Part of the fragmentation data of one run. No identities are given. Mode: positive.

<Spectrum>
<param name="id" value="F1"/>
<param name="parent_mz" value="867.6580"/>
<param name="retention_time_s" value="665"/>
<moz>104.0753 585.4006 591.2604 592.2651 593.2714 767.5494 811.4641 865.6327 867.6584</moz>
<i>0.007 0.011 0.135 0.047 0.010 0.005 0.005 0.010 1.000</i>
</Spectrum>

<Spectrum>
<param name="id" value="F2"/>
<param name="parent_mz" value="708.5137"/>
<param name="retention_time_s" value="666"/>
<moz>439.1954 495.2635 496.2651 551.3267 552.3333 607.3903 608.3942 609.3965 639.4966 640.4976 663.4545 664.4591 665.4595 705.5507</moz>
<i>0.175 0.923 0.285 1.000 0.325 0.976 0.406 0.098 0.170 0.076 0.684 0.328 0.109 0.066</i>
</Spectrum>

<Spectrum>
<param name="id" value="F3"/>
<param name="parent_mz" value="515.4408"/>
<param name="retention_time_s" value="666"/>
<moz>123.0516 153.0679 163.0546 181.0663 209.1459 256.2476 257.2548 283.2487 311.1401 512.4971 513.2450 513.4233 513.5069 515.4396</moz>
<i>0.030 0.027 0.026 0.025 0.030 0.049 0.060 0.065 0.025 0.075 0.026 0.157 0.047 1.000</i>
</Spectrum>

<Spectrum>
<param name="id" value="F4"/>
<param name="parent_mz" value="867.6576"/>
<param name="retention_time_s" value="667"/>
<moz>104.0773 585.3942 591.2589 765.5383 811.4619 865.6610 867.6577</moz>
<i>0.009 0.012 0.009 0.005 0.008 0.009 1.000</i>
</Spectrum>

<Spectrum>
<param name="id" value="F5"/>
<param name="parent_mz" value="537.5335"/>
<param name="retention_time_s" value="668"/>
<moz>281.2826 282.2657 283.2681 284.2726 299.2921 300.2962 537.5338</moz>
<i>0.187 1.000 0.200 0.031 0.200 0.042 0.031</i>
</Spectrum>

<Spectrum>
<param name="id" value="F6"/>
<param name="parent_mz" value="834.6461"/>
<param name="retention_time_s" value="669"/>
<moz>831.6124 834.6472</moz>
<i>0.011 1.000</i>
</Spectrum>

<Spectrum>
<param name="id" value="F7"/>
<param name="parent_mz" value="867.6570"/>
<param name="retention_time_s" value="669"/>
<moz>104.0770 132.0746 205.0642 359.1742 585.4019 591.2596 592.2663 593.2765 594.2684 765.5354 811.4687 851.6248 865.6320 867.6564</moz>
<i>0.014 0.010 0.009 0.011 0.014 0.028 0.020 0.023 0.010 0.019 0.014 0.009 0.025 1.000</i>
</Spectrum>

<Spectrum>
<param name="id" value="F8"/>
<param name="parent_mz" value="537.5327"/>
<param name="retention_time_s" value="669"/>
<moz>281.2824 282.2661 283.2686 284.2700 299.2927 300.2989 537.5353</moz>
<i>0.163 1.000 0.231 0.028 0.256 0.038 0.029</i>
</Spectrum>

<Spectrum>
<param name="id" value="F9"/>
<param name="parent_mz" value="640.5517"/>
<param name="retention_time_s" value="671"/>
<moz>84.9952 99.0130 144.0775 177.1418 195.1546 267.2575 295.1771 297.1933 298.1966 310.2976 323.2103 327.3273 638.5363 640.5499</moz>
<i>0.161 0.036 0.039 0.064 0.067 0.031 0.043 0.198 0.028 0.058 0.035 0.040 0.277 1.000</i>
</Spectrum>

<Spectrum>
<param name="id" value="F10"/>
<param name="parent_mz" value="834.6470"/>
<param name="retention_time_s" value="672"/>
<moz>834.6473 834.8845</moz>
<i>1.000 0.005</i>
</Spectrum>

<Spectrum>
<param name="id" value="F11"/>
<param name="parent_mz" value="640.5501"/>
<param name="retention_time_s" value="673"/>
<moz>84.9955 95.0552 109.0725 144.0761 177.1429 195.1550 296.1858 297.1931 298.1976 310.2966 326.2277 637.5219 638.5369 640.5523</moz>
<i>0.249 0.049 0.027 0.032 0.083 0.084 0.028 0.239 0.045 0.049 0.026 0.027 0.315 1.000</i>
</Spectrum>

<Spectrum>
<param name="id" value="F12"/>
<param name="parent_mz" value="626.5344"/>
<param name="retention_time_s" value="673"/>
<moz>84.9955 99.0130 109.0726 135.0911 209.1692 311.2090 541.0126 565.4603 566.4623 623.0344 623.5135 624.0322 624.5262 626.5344</moz>
<i>0.095 0.086 0.036 0.030 0.041 0.072 0.034 0.059 0.030 0.408 0.042 0.147 0.120 1.000</i>
</Spectrum>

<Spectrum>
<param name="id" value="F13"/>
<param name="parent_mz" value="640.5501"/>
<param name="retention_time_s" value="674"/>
<moz>84.9965 99.0132 109.0709 144.0772 163.1284 177.1426 195.1540 295.1806 297.1938 298.1956 325.2183 637.5208 638.5378 640.5516</moz>
<i>0.196 0.039 0.036 0.047 0.032 0.046 0.053 0.059 0.200 0.041 0.035 0.053 0.405 1.000</i>
</Spectrum>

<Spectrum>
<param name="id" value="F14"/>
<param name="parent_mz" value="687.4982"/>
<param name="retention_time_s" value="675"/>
<moz>279.1067 280.1106 627.5557 684.5762 685.4359 685.5818 687.4971</moz>
<i>1.000 0.139 0.029 0.020 0.501 0.021 0.861</i>
</Spectrum>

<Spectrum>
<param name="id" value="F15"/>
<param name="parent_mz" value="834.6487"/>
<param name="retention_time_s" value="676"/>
<moz>333.1575 357.2105 359.1815 543.8282 563.4736 565.4617 771.5037 789.4799 820.6304 830.5811 831.1243 831.6144 832.6009 834.6489</moz>
<i>0.010 0.014 0.011 0.010 0.013 0.016 0.010 0.011 0.016 0.011 0.009 0.049 0.025 1.000</i>
</Spectrum>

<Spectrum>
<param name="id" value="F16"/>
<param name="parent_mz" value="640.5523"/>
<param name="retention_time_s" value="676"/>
<moz>84.9956 99.0126 177.1436 193.1367 195.1576 261.0948 295.1791 297.1920 298.1978 310.2940 323.2159 637.5150 638.5327 640.5516</moz>
<i>0.110 0.035 0.046 0.034 0.033 0.063 0.061 0.257 0.035 0.033 0.032 0.048 0.330 1.000</i>
</Spectrum>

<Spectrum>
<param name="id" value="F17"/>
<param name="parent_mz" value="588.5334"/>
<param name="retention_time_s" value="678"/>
<moz>105.0405 109.0714 121.0739 135.0899 185.1111 186.1162 269.2126 270.2151 328.2521 331.2545 543.5003 585.5037 586.5037 588.5320</moz>
<i>0.063 0.108 0.059 0.127 0.068 0.067 0.081 0.070 0.063 0.133 0.104 0.490 0.204 1.000</i>
</Spectrum>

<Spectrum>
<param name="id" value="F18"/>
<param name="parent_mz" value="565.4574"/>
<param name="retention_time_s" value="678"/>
<moz>93.0378 95.0537 107.0553 119.0574 121.0742 135.0899 149.1075 252.2523 264.2544 265.2564 282.2678 309.2079 563.4425 565.4572</moz>
<i>0.012 0.011 0.014 0.011 0.017 0.016 0.017 0.036 0.315 0.045 0.068 0.036 0.014 1.000</i>
</Spectrum>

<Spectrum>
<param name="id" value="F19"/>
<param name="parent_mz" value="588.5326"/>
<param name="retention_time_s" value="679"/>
<moz>105.0386 107.0544 109.0705 134.0764 157.0712 172.1021 201.1501 219.0803 328.2507 331.2482 335.2822 585.5037 586.5154 588.5302</moz>
<i>0.052 0.050 0.042 0.047 0.043 0.053 0.036 0.057 0.049 0.122 0.052 0.194 0.175 1.000</i>
</Spectrum>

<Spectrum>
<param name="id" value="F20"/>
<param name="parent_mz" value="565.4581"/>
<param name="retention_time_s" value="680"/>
<moz>107.0564 133.0749 147.0918 161.1115 252.2541 264.2541 265.2563 282.2661 283.2683 307.1911 309.2080 310.2105 563.4413 565.4567</moz>
<i>0.031 0.026 0.028 0.028 0.046 0.296 0.059 0.053 0.025 0.025 0.059 0.036 0.072 1.000</i>
</Spectrum>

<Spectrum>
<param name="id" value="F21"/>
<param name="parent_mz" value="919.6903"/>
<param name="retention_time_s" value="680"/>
<moz>583.2102 593.1942 625.2222 626.2272 627.2192 628.2229 642.2273 643.2316 644.2346 645.2341 646.2380 903.5214 917.6414 919.6898</moz>
<i>0.036 0.021 0.374 0.150 0.116 0.033 0.069 0.360 0.138 0.125 0.023 0.037 0.056 1.000</i>
</Spectrum>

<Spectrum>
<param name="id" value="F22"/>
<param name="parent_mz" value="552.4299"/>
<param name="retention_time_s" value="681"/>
<moz>119.0570 147.0909 157.0769 161.1109 171.0934 173.1105 205.1389 206.1436 336.2352 459.3576 460.3606 472.3680 473.3665 550.6274</moz>
<i>0.182 0.151 0.183 0.114 0.186 0.148 0.666 0.156 0.384 0.207 0.114 0.455 0.174 1.000</i>
</Spectrum>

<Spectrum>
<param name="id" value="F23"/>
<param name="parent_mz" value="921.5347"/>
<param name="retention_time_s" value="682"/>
<moz>593.1965 625.2216 626.2245 627.2198 628.2231 642.2252 643.2314 644.2341 645.2323 903.5237 904.5236 905.5237 919.6894 921.5344</moz>
<i>0.057 1.000 0.430 0.390 0.149 0.114 0.423 0.198 0.159 0.132 0.066 0.051 0.343 0.128</i>
</Spectrum>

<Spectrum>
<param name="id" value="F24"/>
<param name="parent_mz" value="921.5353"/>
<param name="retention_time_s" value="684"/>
<moz>593.1938 625.2207 626.2230 627.2194 628.2206 642.2243 643.2315 644.2308 645.2291 903.5230 904.5262 905.5300 919.6854 921.5341</moz>
<i>0.062 1.000 0.435 0.388 0.116 0.077 0.389 0.160 0.146 0.118 0.083 0.064 0.088 0.085</i>
</Spectrum>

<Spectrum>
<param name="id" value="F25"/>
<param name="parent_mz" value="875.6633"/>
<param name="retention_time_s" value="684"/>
<moz>104.0762 132.0744 343.1743 357.1950 533.2504 555.2416 811.4665 812.4597 872.6075 873.1238 873.6142 874.1226 875.6619</moz>
<i>0.030 0.008 0.006 0.006 0.006 0.005 0.042 0.019 0.121 0.022 0.096 0.012 1.000</i>
</Spectrum>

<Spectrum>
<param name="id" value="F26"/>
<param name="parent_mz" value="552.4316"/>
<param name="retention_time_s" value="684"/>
<moz>95.0534 157.0761 173.1147 175.1234 177.1069 187.1270 205.1400 206.1435 296.3185 336.2399 459.3583 472.3633 473.3676 550.6270</moz>
<i>0.049 0.050 0.051 0.051 0.054 0.054 0.189 0.051 0.082 0.078 0.061 0.124 0.051 1.000</i>
</Spectrum>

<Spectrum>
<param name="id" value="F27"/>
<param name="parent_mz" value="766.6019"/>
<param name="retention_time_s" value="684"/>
<moz>101.0392 358.2988 359.3029 360.3089 407.2695 482.3232 483.3236 642.5803 643.5837 691.5533 711.4843 763.5927 764.5761 766.6003</moz>
<i>0.045 0.149 0.045 0.030 0.042 0.233 0.058 0.262 0.085 0.041 0.037 0.143 0.054 1.000</i>
</Spectrum>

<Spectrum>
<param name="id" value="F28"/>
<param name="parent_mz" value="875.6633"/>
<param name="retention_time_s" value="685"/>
<moz>104.0785 132.0744 544.3692 555.2233 603.2793 811.4677 812.4601 813.4858 872.6125 873.1113 873.5079 873.6085 874.1140 875.6636</moz>
<i>0.026 0.012 0.009 0.008 0.007 0.055 0.020 0.010 0.155 0.027 0.013 0.105 0.013 1.000</i>
</Spectrum>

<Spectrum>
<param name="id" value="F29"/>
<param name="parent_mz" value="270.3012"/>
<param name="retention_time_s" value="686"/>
<moz>101.0830 111.0896 156.1477 184.1831 186.2002 187.2031 202.0249 204.0415 226.2364 227.2401 230.1248 231.1044 268.2484 270.3020</moz>
<i>0.021 0.026 0.018 0.072 0.275 0.031 0.017 0.041 0.163 0.037 0.026 0.020 0.028 1.000</i>
</Spectrum>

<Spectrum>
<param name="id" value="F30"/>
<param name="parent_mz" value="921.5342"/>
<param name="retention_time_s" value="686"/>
<moz>583.2133 625.2198 626.2255 627.2196 628.2202 642.2292 643.2334 644.2319 645.2235 903.5164 904.5267 905.5297 919.6896 921.5300</moz>
<i>0.090 1.000 0.389 0.351 0.192 0.163 0.501 0.144 0.202 0.133 0.094 0.090 0.402 0.169</i>
</Spectrum>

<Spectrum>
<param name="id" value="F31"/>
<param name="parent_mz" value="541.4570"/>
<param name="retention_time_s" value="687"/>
<moz>134.9863 179.0457 235.1139 256.2488 264.2489 282.2633 283.2739 310.2941 339.1635 371.1756 381.1408 539.3125 539.4633 541.4568</moz>
<i>0.007 0.007 0.006 0.009 0.009 0.023 0.009 0.006 0.008 0.007 0.008 0.010 0.006 1.000</i>
</Spectrum>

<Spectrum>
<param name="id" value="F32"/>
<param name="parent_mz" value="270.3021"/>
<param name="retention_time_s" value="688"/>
<moz>85.0671 97.0723 102.0964 145.0825 148.0634 161.1104 184.1855 186.2017 187.2020 204.0465 226.2369 227.2386 270.3008</moz>
<i>0.045 0.017 0.021 0.020 0.024 0.022 0.082 0.355 0.050 0.018 0.090 0.041 1.000</i>
</Spectrum>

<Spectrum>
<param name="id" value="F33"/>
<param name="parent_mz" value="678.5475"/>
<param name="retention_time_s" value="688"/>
<moz>136.0475 331.2525 358.2984 359.3047 360.3080 422.3004 423.3036 424.3025 541.4604 614.5485 615.5517 616.5580 676.5352 678.5474</moz>
<i>0.017 0.021 0.176 0.058 0.021 0.586 0.152 0.046 0.024 0.268 0.119 0.015 0.014 1.000</i>
</Spectrum>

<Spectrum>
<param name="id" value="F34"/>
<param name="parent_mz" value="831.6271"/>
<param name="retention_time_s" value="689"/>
<moz>355.1392 356.1446 371.1782 501.3944 607.3350 719.4680 766.6080 767.6094 789.4841 828.4466 828.6281 829.6194 830.1107 831.6321</moz>
<i>0.014 0.007 0.009 0.007 0.007 0.014 0.015 0.008 0.008 0.007 0.014 0.030 0.012 1.000</i>
</Spectrum>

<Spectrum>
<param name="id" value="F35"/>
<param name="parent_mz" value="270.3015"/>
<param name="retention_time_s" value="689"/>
<moz>102.0977 184.1864 186.2003 187.2060 226.2357 227.2384 230.1225 254.2316 268.2455 270.3017</moz>
<i>0.046 0.037 0.348 0.047 0.151 0.047 0.017 0.051 0.020 1.000</i>
</Spectrum>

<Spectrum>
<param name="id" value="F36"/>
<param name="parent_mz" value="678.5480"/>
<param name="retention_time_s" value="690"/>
<moz>136.0463 150.0642 220.1486 358.2988 359.3042 360.3137 422.3001 423.3040 424.3014 614.5480 615.5505 616.5537 678.5475</moz>
<i>0.014 0.013 0.017 0.207 0.048 0.024 0.586 0.138 0.036 0.283 0.114 0.020 1.000</i>
</Spectrum>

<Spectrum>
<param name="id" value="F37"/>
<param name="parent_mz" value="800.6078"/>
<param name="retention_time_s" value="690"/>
<moz>104.0763 105.0816 132.0753 133.0799 178.0845 472.3644 603.4598 731.5663 738.5049 797.4860 797.5836 797.6350 798.5925 800.6061</moz>
<i>0.163 0.010 0.077 0.011 0.020 0.011 0.012 0.010 0.025 0.011 0.026 0.026 0.057 1.000</i>
</Spectrum>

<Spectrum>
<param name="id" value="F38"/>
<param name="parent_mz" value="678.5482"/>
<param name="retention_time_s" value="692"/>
<moz>136.0475 150.0641 220.1495 358.2994 359.3024 360.3126 422.3002 423.3038 424.3011 614.5490 615.5525 616.5541 678.5477</moz>
<i>0.013 0.017 0.017 0.194 0.047 0.029 0.537 0.137 0.035 0.281 0.109 0.021 1.000</i>
</Spectrum>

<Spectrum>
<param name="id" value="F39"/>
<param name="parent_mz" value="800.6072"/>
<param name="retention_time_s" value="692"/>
<moz>104.0783 132.0749 184.0535 309.1187 472.3524 482.2627 544.3583 603.4637 738.5037 739.5109 797.5648 797.6409 798.5895 800.6068</moz>
<i>0.180 0.092 0.009 0.009 0.019 0.010 0.011 0.015 0.030 0.023 0.019 0.023 0.081 1.000</i>
</Spectrum>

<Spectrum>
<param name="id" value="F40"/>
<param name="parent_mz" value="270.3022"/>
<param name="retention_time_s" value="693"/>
<moz>83.0547 85.0670 97.0739 102.0974 172.0752 186.2009 187.2041 204.0444 226.2365 227.2388 228.2408 230.1273 268.2925 270.3019</moz>
<i>0.019 0.021 0.021 0.059 0.018 0.227 0.041 0.021 0.105 0.039 0.017 0.028 0.021 1.000</i>
</Spectrum>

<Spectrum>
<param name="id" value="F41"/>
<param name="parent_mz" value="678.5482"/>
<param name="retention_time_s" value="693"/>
<moz>136.0463 358.2993 359.3036 360.3115 422.3000 423.3041 424.3015 614.5487 615.5505 616.5527 678.5477</moz>
<i>0.020 0.206 0.059 0.034 0.560 0.139 0.037 0.255 0.120 0.022 1.000</i>
</Spectrum>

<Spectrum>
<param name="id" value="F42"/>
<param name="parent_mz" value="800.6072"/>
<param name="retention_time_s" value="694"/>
<moz>86.0646 104.0771 132.0749 178.0877 179.0887 210.1702 452.3621 482.2528 737.5054 738.4995 797.5936 797.6459 798.5879 800.6070</moz>
<i>0.012 0.164 0.076 0.013 0.009 0.009 0.028 0.012 0.010 0.028 0.025 0.015 0.062 1.000</i>
</Spectrum>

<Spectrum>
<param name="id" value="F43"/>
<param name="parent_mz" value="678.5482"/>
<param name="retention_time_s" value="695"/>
<moz>136.0481 150.0633 358.2986 359.3012 360.3127 422.3009 423.3031 424.2998 614.5483 615.5515 616.5554 678.5483</moz>
<i>0.010 0.014 0.153 0.039 0.025 0.500 0.123 0.031 0.250 0.104 0.018 1.000</i>
</Spectrum>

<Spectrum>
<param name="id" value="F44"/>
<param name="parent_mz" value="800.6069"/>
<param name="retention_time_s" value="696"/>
<moz>104.0763 132.0757 133.0793 355.1798 452.3587 544.3707 563.4551 603.4440 737.5018 738.5062 739.5037 797.6511 798.5892 800.6082</moz>
<i>0.123 0.062 0.010 0.016 0.022 0.013 0.010 0.009 0.019 0.018 0.009 0.014 0.057 1.000</i>
</Spectrum>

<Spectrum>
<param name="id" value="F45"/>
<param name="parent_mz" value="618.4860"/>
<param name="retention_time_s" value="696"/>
<moz>210.0915 211.0946 393.9628 413.9693 415.9654 455.9824 475.9868 477.9845 540.0030 558.0184 615.5125 615.5779 616.5812 618.4847</moz>
<i>1.000 0.126 0.032 0.029 0.021 0.042 0.027 0.068 0.185 0.052 0.032 0.071 0.037 0.777</i>
</Spectrum>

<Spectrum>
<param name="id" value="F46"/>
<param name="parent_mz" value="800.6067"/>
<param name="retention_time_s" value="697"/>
<moz>104.0759 132.0747 133.0803 178.0850 355.1768 357.2032 452.3551 603.4559 737.4928 738.5010 739.5032 797.6058 798.5947 800.6083</moz>
<i>0.177 0.064 0.011 0.018 0.012 0.009 0.026 0.010 0.016 0.019 0.010 0.026 0.063 1.000</i>
</Spectrum>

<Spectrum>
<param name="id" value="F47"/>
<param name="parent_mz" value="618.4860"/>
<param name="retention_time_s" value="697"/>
<moz>210.0917 211.0956 393.9548 413.9656 415.9705 455.9853 475.9854 477.9811 540.0041 558.0141 615.4803 615.5779 616.5767 618.4855</moz>
<i>1.000 0.123 0.047 0.044 0.039 0.047 0.063 0.121 0.334 0.111 0.040 0.174 0.096 0.827</i>
</Spectrum>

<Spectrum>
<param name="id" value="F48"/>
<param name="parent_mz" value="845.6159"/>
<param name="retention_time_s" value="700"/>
<moz>207.0837 233.0647 235.0795 279.0740 280.0771 297.0832 673.4664 733.4872 734.4920 785.5959 786.5971 842.6531 843.6467 845.6158</moz>
<i>0.017 0.013 0.013 0.075 0.021 0.061 0.035 0.039 0.023 0.055 0.024 0.111 0.063 1.000</i>
</Spectrum>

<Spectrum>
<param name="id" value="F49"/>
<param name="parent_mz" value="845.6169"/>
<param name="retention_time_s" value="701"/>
<moz>235.0791 279.0740 280.0757 297.0847 298.0874 673.4696 730.5154 733.4897 734.5013 785.5997 786.6000 842.6523 843.6492 845.6161</moz>
<i>0.024 0.114 0.026 0.121 0.026 0.047 0.023 0.045 0.024 0.086 0.036 0.117 0.072 1.000</i>
</Spectrum>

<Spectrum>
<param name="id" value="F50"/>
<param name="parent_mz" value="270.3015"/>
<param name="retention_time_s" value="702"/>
<moz>85.0708 97.0706 100.0810 102.0981 103.1013 143.0614 148.0575 184.1841 186.2007 187.2050 226.2382 227.2375 270.3017</moz>
<i>0.018 0.025 0.020 0.043 0.018 0.017 0.018 0.036 0.322 0.032 0.163 0.017 1.000</i>
</Spectrum>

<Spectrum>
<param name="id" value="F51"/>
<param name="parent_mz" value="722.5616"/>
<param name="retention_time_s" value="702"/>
<moz>104.0764 132.0753 209.0937 311.1333 374.2943 438.3000 439.3022 590.5483 658.5718 685.4367 686.4453 719.5312 720.5561 722.5612</moz>
<i>0.235 0.091 0.023 0.050 0.024 0.049 0.026 0.062 0.046 0.104 0.028 0.104 0.075 1.000</i>
</Spectrum>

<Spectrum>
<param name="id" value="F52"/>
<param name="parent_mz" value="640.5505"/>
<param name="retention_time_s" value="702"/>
<moz>84.9953 95.0551 144.0775 153.1421 177.1405 195.1568 285.2665 295.1756 297.1935 323.2088 325.2251 637.5452 638.5374 640.5502</moz>
<i>0.099 0.042 0.049 0.032 0.041 0.036 0.059 0.033 0.246 0.040 0.031 0.067 0.292 1.000</i>
</Spectrum>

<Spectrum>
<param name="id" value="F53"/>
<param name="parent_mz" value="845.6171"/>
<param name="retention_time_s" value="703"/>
<moz>207.0840 235.0794 251.0761 279.0723 297.0848 355.1778 673.4697 733.4899 734.4991 785.5923 786.5960 842.6513 843.6555 845.6157</moz>
<i>0.024 0.027 0.020 0.130 0.086 0.026 0.035 0.046 0.018 0.075 0.033 0.127 0.084 1.000</i>
</Spectrum>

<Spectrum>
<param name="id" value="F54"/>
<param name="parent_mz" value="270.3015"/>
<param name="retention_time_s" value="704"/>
<moz>83.0510 100.0819 103.1037 107.0561 142.1340 184.1849 186.2010 187.2022 204.0424 226.2373 227.2427 254.2336 268.2496 270.3013</moz>
<i>0.050 0.032 0.023 0.021 0.030 0.044 0.220 0.038 0.032 0.197 0.036 0.062 0.042 1.000</i>
</Spectrum>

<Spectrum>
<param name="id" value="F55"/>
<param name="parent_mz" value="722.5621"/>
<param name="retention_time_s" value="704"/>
<moz>104.0771 105.0796 132.0759 139.1249 178.0861 311.1351 438.2925 591.5558 659.5804 685.4423 686.4418 719.5367 720.5383 722.5597</moz>
<i>0.260 0.021 0.139 0.021 0.035 0.016 0.033 0.026 0.033 0.071 0.014 0.058 0.037 1.000</i>
</Spectrum>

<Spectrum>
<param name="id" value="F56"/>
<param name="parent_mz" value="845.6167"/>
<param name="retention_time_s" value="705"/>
<moz>217.0693 235.0768 261.0630 279.0735 280.0754 297.0848 673.4709 733.4888 734.4972 785.5912 786.5988 842.6555 843.6475 845.6170</moz>
<i>0.018 0.016 0.018 0.098 0.025 0.098 0.038 0.048 0.016 0.088 0.029 0.057 0.043 1.000</i>
</Spectrum>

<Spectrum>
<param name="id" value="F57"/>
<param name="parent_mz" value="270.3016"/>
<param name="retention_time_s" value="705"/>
<moz>100.0801 102.0991 105.0391 128.1169 148.0588 184.1840 186.2010 187.2009 204.0424 226.2351 227.2388 254.2394 268.2480 270.3018</moz>
<i>0.026 0.059 0.042 0.027 0.032 0.042 0.334 0.064 0.031 0.257 0.040 0.025 0.053 1.000</i>
</Spectrum>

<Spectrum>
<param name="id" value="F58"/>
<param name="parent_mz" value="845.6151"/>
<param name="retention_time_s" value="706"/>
<moz>233.0665 251.0733 279.0727 280.0723 297.0844 371.1745 673.4615 733.4824 734.5051 785.5920 786.5959 842.6540 843.6331 845.6168</moz>
<i>0.018 0.023 0.151 0.028 0.143 0.026 0.037 0.026 0.029 0.053 0.035 0.030 0.046 1.000</i>
</Spectrum>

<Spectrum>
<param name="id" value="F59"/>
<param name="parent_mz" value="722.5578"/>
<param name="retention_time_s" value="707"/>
<moz>72.9931 104.0765 105.0771 132.0750 178.0808 181.0597 311.1324 472.3556 591.4969 685.4379 686.4362 719.5309 720.5521 722.5594</moz>
<i>0.015 0.223 0.017 0.103 0.018 0.018 0.032 0.016 0.020 0.075 0.034 0.063 0.037 1.000</i>
</Spectrum>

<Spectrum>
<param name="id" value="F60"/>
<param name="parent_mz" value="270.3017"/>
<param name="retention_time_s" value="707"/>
<moz>102.1003 184.1842 186.2010 187.2039 226.2364 227.2389 254.2320 268.2483 270.3010</moz>
<i>0.025 0.048 0.304 0.066 0.106 0.033 0.022 0.062 1.000</i>
</Spectrum>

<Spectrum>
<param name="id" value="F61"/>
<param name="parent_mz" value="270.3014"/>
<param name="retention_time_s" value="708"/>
<moz>102.0968 114.1009 119.0559 170.1690 186.2002 187.2078 189.0898 211.0799 226.2347 227.2409 254.2337 270.3012</moz>
<i>0.030 0.023 0.040 0.024 0.306 0.030 0.033 0.019 0.152 0.045 0.032 1.000</i>
</Spectrum>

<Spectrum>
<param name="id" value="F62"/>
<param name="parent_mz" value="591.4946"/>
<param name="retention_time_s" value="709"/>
<moz>121.0740 310.2941 320.2317 335.2457 336.2484 337.2569 349.2722 356.3768 363.2780 588.5486 589.3926 589.5051 589.5596 591.4944</moz>
<i>0.021 0.023 0.027 0.570 0.113 0.021 0.020 0.038 0.068 0.118 0.042 0.027 0.060 1.000</i>
</Spectrum>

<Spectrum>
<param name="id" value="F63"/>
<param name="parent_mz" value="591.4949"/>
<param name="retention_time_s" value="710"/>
<moz>159.0934 181.0647 310.2957 320.2331 335.2446 336.2487 337.2550 356.3863 359.2578 588.5471 589.3787 589.4144 589.5469 591.4938</moz>
<i>0.013 0.015 0.021 0.017 0.514 0.130 0.015 0.017 0.015 0.105 0.043 0.036 0.046 1.000</i>
</Spectrum>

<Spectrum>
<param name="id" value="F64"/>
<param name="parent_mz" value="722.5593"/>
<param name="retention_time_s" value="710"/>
<moz>104.0770 105.0825 132.0756 178.0853 463.3027 472.3472 590.5529 655.4578 685.4422 686.4473 719.5219 719.5709 720.5348 722.5582</moz>
<i>0.193 0.029 0.108 0.020 0.017 0.020 0.020 0.017 0.132 0.021 0.023 0.041 0.020 1.000</i>
</Spectrum>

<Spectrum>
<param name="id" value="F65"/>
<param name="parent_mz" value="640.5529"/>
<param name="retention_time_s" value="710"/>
<moz>84.9957 95.0530 99.0121 117.0255 177.1416 195.1530 261.0918 267.2532 295.1748 297.1914 298.1966 637.5437 638.5393 640.5513</moz>
<i>0.228 0.031 0.069 0.053 0.040 0.041 0.039 0.029 0.031 0.147 0.035 0.034 0.300 1.000</i>
</Spectrum>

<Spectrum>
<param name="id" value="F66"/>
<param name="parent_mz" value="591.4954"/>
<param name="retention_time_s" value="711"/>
<moz>158.9398 309.2065 310.3010 320.2328 335.2453 336.2498 337.2504 356.3794 364.2861 588.5493 589.4279 589.5493 591.4962</moz>
<i>0.017 0.012 0.018 0.016 0.581 0.104 0.021 0.020 0.014 0.116 0.025 0.039 1.000</i>
</Spectrum>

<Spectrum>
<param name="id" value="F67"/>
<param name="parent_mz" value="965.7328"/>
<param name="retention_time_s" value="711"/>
<moz>309.2638 310.2733 961.7666 963.6350 965.7330</moz>
<i>0.013 0.013 0.006 0.005 1.000</i>
</Spectrum>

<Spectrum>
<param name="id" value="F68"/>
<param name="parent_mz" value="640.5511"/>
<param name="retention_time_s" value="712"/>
<moz>81.0360 84.9958 121.0720 144.0747 177.1433 195.1552 209.1732 275.1093 285.2661 297.1936 298.1979 637.5348 638.5383 640.5516</moz>
<i>0.028 0.149 0.038 0.044 0.087 0.057 0.030 0.050 0.037 0.147 0.072 0.052 0.285 1.000</i>
</Spectrum>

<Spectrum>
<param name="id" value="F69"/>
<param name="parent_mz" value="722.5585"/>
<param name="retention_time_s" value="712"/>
<moz>95.0522 104.0768 132.0765 178.0855 291.1412 381.3472 391.2343 434.2911 466.3145 685.4354 686.4460 719.5591 720.5468 722.5615</moz>
<i>0.014 0.189 0.082 0.054 0.015 0.019 0.015 0.016 0.023 0.099 0.019 0.042 0.037 1.000</i>
</Spectrum>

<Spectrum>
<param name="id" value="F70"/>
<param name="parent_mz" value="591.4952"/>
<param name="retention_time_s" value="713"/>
<moz>112.0828 123.0137 277.1673 307.1902 335.2455 336.2488 337.2593 356.3882 588.5529 589.3884 589.5110 589.5518 591.4941</moz>
<i>0.014 0.014 0.013 0.018 0.612 0.139 0.026 0.020 0.131 0.025 0.014 0.019 1.000</i>
</Spectrum>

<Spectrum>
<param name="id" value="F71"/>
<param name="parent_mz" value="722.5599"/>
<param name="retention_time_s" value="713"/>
<moz>104.0773 132.0760 178.0885 223.0762 337.1148 357.1599 466.3136 685.4427 718.5658 719.5595 719.6733 720.4730 720.5789 722.5610</moz>
<i>0.237 0.071 0.032 0.015 0.021 0.025 0.014 0.111 0.014 0.048 0.014 0.018 0.031 1.000</i>
</Spectrum>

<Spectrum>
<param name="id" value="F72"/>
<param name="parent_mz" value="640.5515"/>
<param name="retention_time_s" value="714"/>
<moz>84.9950 99.0124 109.0717 177.1421 195.1542 267.2555 295.1792 297.1952 298.1958 497.4283 637.5465 637.5815 638.5350 640.5536</moz>
<i>0.138 0.033 0.032 0.067 0.074 0.042 0.050 0.190 0.079 0.036 0.035 0.042 0.268 1.000</i>
</Spectrum>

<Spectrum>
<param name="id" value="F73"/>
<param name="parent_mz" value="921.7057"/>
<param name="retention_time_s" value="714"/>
<moz>149.1059 158.9422 251.1063 309.2679 310.2758 643.2270 645.2143 918.6390 918.7278 919.6453 919.6848 921.7054</moz>
<i>0.006 0.006 0.005 0.008 0.009 0.005 0.006 0.008 0.005 0.008 0.007 1.000</i>
</Spectrum>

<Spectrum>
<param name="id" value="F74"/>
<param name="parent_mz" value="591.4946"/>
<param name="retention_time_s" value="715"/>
<moz>90.9454 153.0253 307.1891 320.2247 334.2998 335.2464 335.2920 336.2526 337.2492 545.3741 588.5471 589.4166 589.5497 591.4941</moz>
<i>0.047 0.038 0.046 0.048 0.037 0.733 0.034 0.143 0.044 0.036 0.326 0.133 0.113 1.000</i>
</Spectrum>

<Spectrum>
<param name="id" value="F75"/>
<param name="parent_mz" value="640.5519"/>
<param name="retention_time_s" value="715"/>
<moz>84.9949 99.0139 144.0760 171.0482 195.1543 267.2532 285.2644 295.1751 297.1936 298.1990 497.4257 637.5372 638.5342 640.5500</moz>
<i>0.114 0.047 0.046 0.035 0.062 0.036 0.031 0.039 0.246 0.043 0.030 0.062 0.263 1.000</i>
</Spectrum>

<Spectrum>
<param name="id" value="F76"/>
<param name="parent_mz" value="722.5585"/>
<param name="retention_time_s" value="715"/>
<moz>104.0773 132.0746 181.0614 205.0218 215.1615 357.1526 373.1887 472.3551 551.3285 685.4347 686.4424 719.5616 720.5714 722.5593</moz>
<i>0.196 0.055 0.016 0.012 0.012 0.014 0.012 0.023 0.020 0.080 0.015 0.043 0.045 1.000</i>
</Spectrum>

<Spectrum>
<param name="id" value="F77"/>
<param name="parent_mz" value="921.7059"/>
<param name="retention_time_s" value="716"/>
<moz>309.2660 310.2718 921.7055</moz>
<i>0.021 0.015 1.000</i>
</Spectrum>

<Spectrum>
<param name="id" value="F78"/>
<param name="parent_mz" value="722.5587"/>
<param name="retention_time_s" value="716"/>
<moz>104.0765 132.0753 178.0842 319.1732 407.2134 465.2417 551.3324 587.5456 685.4391 686.4410 719.5517 720.5143 720.5656 722.5593</moz>
<i>0.206 0.152 0.058 0.030 0.021 0.019 0.034 0.018 0.138 0.030 0.036 0.025 0.023 1.000</i>
</Spectrum>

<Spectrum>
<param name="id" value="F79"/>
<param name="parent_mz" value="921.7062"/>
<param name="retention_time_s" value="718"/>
<moz>309.2722 310.2693 917.6776 919.6627 921.7061</moz>
<i>0.009 0.010 0.006 0.006 1.000</i>
</Spectrum>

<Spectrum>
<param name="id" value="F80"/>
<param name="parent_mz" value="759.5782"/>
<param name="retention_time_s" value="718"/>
<moz>83.0523 95.0551 311.2597 409.3770 517.3079 535.3234 536.3238 647.4507 648.4548 649.4718 756.5691 756.6053 757.5731 759.5784</moz>
<i>0.008 0.011 0.009 0.008 0.008 0.026 0.011 0.112 0.036 0.015 0.011 0.016 0.098 1.000</i>
</Spectrum>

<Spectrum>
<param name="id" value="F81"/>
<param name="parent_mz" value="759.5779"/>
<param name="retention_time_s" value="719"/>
<moz>97.0695 121.0725 201.1439 423.1923 517.3137 535.3229 536.3268 537.3266 647.4514 648.4548 649.4530 757.5740 757.6618 759.5784</moz>
<i>0.008 0.007 0.006 0.011 0.011 0.029 0.017 0.006 0.134 0.058 0.013 0.051 0.010 1.000</i>
</Spectrum>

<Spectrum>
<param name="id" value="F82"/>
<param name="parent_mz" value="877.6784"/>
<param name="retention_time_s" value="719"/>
<moz>104.0764 535.2245 536.2377 563.4377 595.2466 596.2637 811.4672 812.4693 874.5591 874.6257 874.7133 875.5657 875.6326 877.6797</moz>
<i>0.011 0.010 0.010 0.014 0.024 0.014 0.049 0.016 0.019 0.014 0.009 0.018 0.011 1.000</i>
</Spectrum>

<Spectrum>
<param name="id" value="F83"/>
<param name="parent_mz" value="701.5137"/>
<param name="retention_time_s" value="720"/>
<moz>293.1238 294.1265 295.1318 400.3188 699.5286 701.5132</moz>
<i>0.975 0.168 0.037 0.023 0.023 1.000</i>
</Spectrum>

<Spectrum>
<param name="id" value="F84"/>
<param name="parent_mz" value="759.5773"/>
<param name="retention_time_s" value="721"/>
<moz>97.0692 409.3766 423.1928 517.3103 535.3223 536.3245 593.5021 647.4503 648.4541 649.4525 757.5836 759.5771</moz>
<i>0.008 0.009 0.009 0.006 0.038 0.010 0.007 0.133 0.059 0.011 0.029 1.000</i>
</Spectrum>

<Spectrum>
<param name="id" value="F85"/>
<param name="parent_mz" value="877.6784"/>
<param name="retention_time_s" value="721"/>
<moz>310.2679 595.2538 596.2556 685.4741 811.4627 812.4697 874.5626 874.6212 875.6294 877.6772</moz>
<i>0.010 0.010 0.009 0.006 0.025 0.012 0.010 0.008 0.010 1.000</i>
</Spectrum>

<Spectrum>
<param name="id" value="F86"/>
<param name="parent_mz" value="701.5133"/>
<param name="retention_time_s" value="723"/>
<moz>293.1233 294.1264 295.1283 701.5131</moz>
<i>1.000 0.171 0.029 0.875</i>
</Spectrum>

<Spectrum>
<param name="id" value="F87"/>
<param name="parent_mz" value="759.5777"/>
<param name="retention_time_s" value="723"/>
<moz>97.0714 135.0914 145.0804 311.2627 409.3755 423.1930 535.3243 536.3214 593.4900 647.4532 648.4550 649.4580 757.5829 759.5769</moz>
<i>0.007 0.011 0.007 0.006 0.006 0.006 0.039 0.006 0.023 0.130 0.060 0.008 0.024 1.000</i>
</Spectrum>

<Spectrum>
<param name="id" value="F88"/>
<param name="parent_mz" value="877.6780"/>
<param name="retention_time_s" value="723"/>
<moz>593.4993 811.4650 812.4645 813.4634 874.6186 875.6503 877.6772</moz>
<i>0.005 0.055 0.017 0.008 0.011 0.016 1.000</i>
</Spectrum>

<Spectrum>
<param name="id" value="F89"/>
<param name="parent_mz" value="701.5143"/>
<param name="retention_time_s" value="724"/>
<moz>293.1239 294.1272 295.1305 701.5139</moz>
<i>1.000 0.160 0.022 0.818</i>
</Spectrum>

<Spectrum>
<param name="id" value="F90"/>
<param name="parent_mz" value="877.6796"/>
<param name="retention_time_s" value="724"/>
<moz>243.9265 305.1263 310.2689 373.1877 583.2698 763.5334 811.4635 812.4712 813.4781 822.5827 874.6292 874.6890 875.6339 877.6791</moz>
<i>0.007 0.007 0.011 0.008 0.008 0.008 0.110 0.056 0.018 0.008 0.018 0.010 0.033 1.000</i>
</Spectrum>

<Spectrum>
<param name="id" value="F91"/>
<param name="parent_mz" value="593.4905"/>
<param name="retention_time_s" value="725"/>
<moz>107.0560 121.0742 149.1082 175.0091 193.0299 193.0639 293.1241 309.2068 356.3738 363.1645 590.5490 591.4229 591.4994 593.4888</moz>
<i>0.020 0.014 0.014 0.014 0.014 0.017 0.016 0.051 0.014 0.013 0.028 0.022 0.019 1.000</i>
</Spectrum>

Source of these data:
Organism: Sarcophyton glaucum
Instrument: maXis
Method: C18 reverse phase, ESI positive, maXis
Genotype: clade D
Latitude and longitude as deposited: 7.31 N, 134.52 E
Extract: dichloromethane-methanol (1:1)
Material: soft coral tissue, dried
Study: Sarcophyton coral samples from Palau
MassIVE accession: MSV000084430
